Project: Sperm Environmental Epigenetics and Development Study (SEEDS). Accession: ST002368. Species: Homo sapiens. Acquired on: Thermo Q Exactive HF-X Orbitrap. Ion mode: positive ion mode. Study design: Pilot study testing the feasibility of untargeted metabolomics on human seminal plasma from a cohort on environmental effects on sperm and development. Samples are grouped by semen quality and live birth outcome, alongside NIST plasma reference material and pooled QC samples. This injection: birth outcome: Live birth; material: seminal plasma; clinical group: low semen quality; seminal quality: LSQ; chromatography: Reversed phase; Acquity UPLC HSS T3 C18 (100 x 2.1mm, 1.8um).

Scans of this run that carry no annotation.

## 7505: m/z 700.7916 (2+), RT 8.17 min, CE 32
201.124 100
110.071 85
649.279 79
700.795 79
851.799 67
851.460 60
649.782 54
852.133 50
101.071 48
852.466 40
627.762 39
129.102 39
132.102 38
460.281 35

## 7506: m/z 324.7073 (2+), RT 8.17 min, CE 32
315.703 100
306.697 63
324.708 55
316.204 35
292.701 27
307.198 26
110.072 23
147.588 16
156.076 14
175.119 14
70.065 13
112.087 12
133.590 11
294.167 8

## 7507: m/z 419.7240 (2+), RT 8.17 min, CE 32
116.071 100
70.065 41
355.122 37
86.097 33
484.329 31
385.253 31
244.094 28
84.044 25
227.069 20
610.285 18
239.152 17
112.087 13
305.652 13
181.062 13

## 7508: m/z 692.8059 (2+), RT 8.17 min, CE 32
692.809 100
120.081 15
684.295 14
909.441 12
233.165 11
562.750 7
628.779 7
684.793 7
110.071 7
620.268 7
129.102 6
611.262 5
683.807 5
670.301 5

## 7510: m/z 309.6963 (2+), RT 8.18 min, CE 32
229.086 100
110.071 87
300.691 72
208.883 70
262.894 65
236.879 39
218.868 38
190.873 37
84.081 37
135.044 37
309.697 36
302.808 32
196.531 27
72.937 26

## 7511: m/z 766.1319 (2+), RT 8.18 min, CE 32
136.076 100
129.102 92
226.119 65
243.146 63
235.145 46
209.092 39
110.071 34
619.320 33
263.140 30
389.210 28
748.364 27
505.279 27
208.108 25
503.255 23

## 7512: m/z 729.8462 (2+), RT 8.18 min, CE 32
110.071 100
120.081 94
129.102 93
136.076 49
673.304 34
195.085 32
230.113 28
119.082 27
101.071 22
245.075 21
673.807 18
608.783 18
226.120 18
358.164 17

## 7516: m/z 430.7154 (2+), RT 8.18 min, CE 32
430.716 100
414.116 16
838.441 10
317.687 8
612.386 7
70.065 6
355.127 6
244.092 5
138.018 5
116.072 5
86.097 4
84.045 3
72.081 3
174.200 3

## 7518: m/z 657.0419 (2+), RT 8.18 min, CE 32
110.071 100
120.081 77
138.055 51
129.102 47
136.075 46
274.090 29
204.086 28
168.066 28
195.087 22
201.125 21
101.071 19
366.140 17
284.137 17
384.218 17

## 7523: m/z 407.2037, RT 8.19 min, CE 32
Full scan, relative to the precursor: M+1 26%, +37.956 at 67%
407.205 100
389.190 4
86.097 4
316.882 2
110.071 2

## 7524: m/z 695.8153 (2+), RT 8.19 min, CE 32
695.818 100
129.102 11
631.787 7
136.076 6
685.815 6
687.305 6
686.325 5
110.072 5
673.303 4
582.783 4
1368.652 4
686.826 3
687.804 3
632.280 3

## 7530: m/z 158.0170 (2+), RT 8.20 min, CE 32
158.017 100
144.998 62
130.982 49
118.955 43
116.966 36
129.985 31
130.955 31
144.001 28
84.960 26
133.941 19
112.112 18
115.970 17
84.080 16
80.945 16
